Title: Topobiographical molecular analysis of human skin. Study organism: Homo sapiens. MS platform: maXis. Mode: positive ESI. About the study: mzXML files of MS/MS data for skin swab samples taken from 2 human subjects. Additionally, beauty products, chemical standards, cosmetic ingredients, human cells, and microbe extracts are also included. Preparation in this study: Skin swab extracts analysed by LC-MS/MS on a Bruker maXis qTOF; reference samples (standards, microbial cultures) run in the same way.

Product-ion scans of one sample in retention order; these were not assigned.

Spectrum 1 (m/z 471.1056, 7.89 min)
mass/charge;RA [%]
471.104;100
469.354;34
468.281;16
455.340;16
455.251;13
454.267;13
429.327;13
429.245;16
427.154;14
413.801;13
359.203;19
356.270;13
341.136;14
334.308;12
323.172;13
312.297;12
299.157;14
278.221;13
239.246;12
234.885;12
229.210;13
227.212;13
217.109;12
215.127;12
210.083;15
172.115;13
132.963;13
116.057;15

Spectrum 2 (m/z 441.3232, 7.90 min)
mass/charge;RA [%]
441.324;100
439.240;28
438.421;14
427.368;15
423.229;17
407.321;19
399.250;18
395.150;15
385.228;24
381.296;29
370.289;15
366.128;14
365.204;17
359.250;19
342.235;17
339.210;14
293.078;23
257.195;17
243.054;15
241.006;18
232.947;17
225.154;14
193.101;17
185.117;18
173.103;17
156.997;15
145.018;20
117.073;21

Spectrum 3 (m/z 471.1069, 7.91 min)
mass/charge;RA [%]
471.108;100
469.341;15
468.320;9
431.295;9
428.318;10
427.301;9
403.832;9
387.094;8
373.322;9
359.208;9
344.177;10
332.166;10
323.226;8
300.159;10
288.040;10
268.787;9
268.033;11
252.048;9
233.187;8
227.203;8
227.137;10
211.059;9
191.149;11
177.114;10
173.111;8
172.117;16
167.090;10
111.049;9

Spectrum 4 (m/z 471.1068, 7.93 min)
mass/charge;RA [%]
471.108;100
469.413;6
469.369;8
469.349;7
468.786;4
468.351;5
451.224;4
420.088;4
408.345;5
396.729;5
355.148;4
332.296;4
288.042;4
286.277;5
286.038;7
276.145;5
266.169;4
262.776;4
257.993;4
243.144;4
213.162;4
209.067;4
192.968;4
189.054;4
172.116;8
164.052;5
133.083;4
116.060;4

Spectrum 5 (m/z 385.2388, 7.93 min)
mass/charge;RA [%]
385.238;32
383.278;6
382.308;7
371.231;5
364.380;6
340.351;11
339.348;40
338.344;100
326.060;5
323.333;5
321.317;24
320.745;5
303.306;15
296.339;5
247.067;5
233.235;4
227.218;6
226.218;4
198.186;4
193.200;5
163.154;5
155.989;5
135.121;5
129.113;4
125.135;5
111.120;5
109.110;5
93.075;5

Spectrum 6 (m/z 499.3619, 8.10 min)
mass/charge;RA [%]
499.363;100
497.386;13
497.342;18
497.090;14
496.292;11
480.573;10
477.252;10
455.134;10
451.046;11
442.340;12
435.361;12
408.285;10
401.860;11
377.415;13
363.837;10
359.212;12
294.281;9
270.905;9
264.235;9
235.770;11
230.072;11
227.134;9
220.883;9
217.086;14
215.030;11
188.106;15
178.108;11
118.071;14

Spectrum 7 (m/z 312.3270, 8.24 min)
mass/charge;RA [%]
312.329;100
310.139;9
309.892;9
305.788;13
285.275;11
272.071;4
269.277;6
268.100;13
267.172;8
266.065;5
259.090;12
253.287;11
251.268;7
246.034;10
227.875;9
225.073;10
222.218;10
216.017;5
206.078;6
203.250;5
191.149;9
173.087;5
172.115;8
164.999;5
100.085;11

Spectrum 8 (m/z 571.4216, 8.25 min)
mass/charge;RA [%]
571.424;100
569.443;12
569.318;17
568.553;16
552.458;11
530.493;14
530.090;12
527.981;16
511.453;14
447.265;12
445.383;14
427.310;14
406.763;12
353.984;11
348.292;13
344.276;15
339.334;12
295.952;11
267.156;13
265.264;17
251.170;15
247.239;12
233.181;14
227.202;15
221.137;12
139.900;14
139.042;13
101.062;11

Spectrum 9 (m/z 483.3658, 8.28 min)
mass/charge;RA [%]
483.365;100
481.265;23
480.224;11
464.232;14
453.059;12
449.451;11
442.328;11
442.144;10
441.274;10
429.401;12
426.369;14
419.066;11
414.327;11
383.245;10
365.227;13
355.340;10
325.371;12
282.808;12
260.126;12
257.262;13
244.893;14
228.223;11
198.222;12
173.153;11
173.077;12
172.120;14
147.078;10
100.081;13

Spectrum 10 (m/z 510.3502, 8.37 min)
mass/charge;RA [%]
510.349;100
508.839;10
508.341;12
508.238;13
507.875;23
507.494;14
501.347;11
499.857;19
472.099;10
471.105;38
445.844;16
413.270;35
379.372;11
321.215;10
267.846;11
254.147;10
247.959;10
244.144;11
240.253;11
235.135;11
233.129;12
227.200;14
177.117;10
173.126;11
173.043;10
172.117;25
107.971;10
107.055;14

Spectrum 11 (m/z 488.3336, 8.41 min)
mass/charge;RA [%]
488.334;100
486.403;12
485.855;18
485.420;18
485.122;14
484.422;13
478.343;12
471.339;14
430.787;13
407.220;13
404.380;14
364.304;14
362.238;12
359.167;14
351.201;14
298.170;16
275.019;12
255.174;17
243.153;13
233.071;16
228.193;15
207.104;13
195.107;14
172.114;17
155.193;16
153.039;13
133.092;14
99.084;15

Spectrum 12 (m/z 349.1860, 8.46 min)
mass/charge;RA [%]
349.184;100
347.243;4
347.178;4
335.301;4
335.101;3
334.177;3
333.962;3
332.789;2
330.005;3
324.740;4
324.228;4
320.250;2
318.171;4
309.220;6
304.264;4
302.216;3
297.172;3
291.147;4
264.170;3
255.152;4
247.308;4
240.228;4
223.120;3
219.233;4
213.147;4
194.999;3
151.153;3
131.012;4
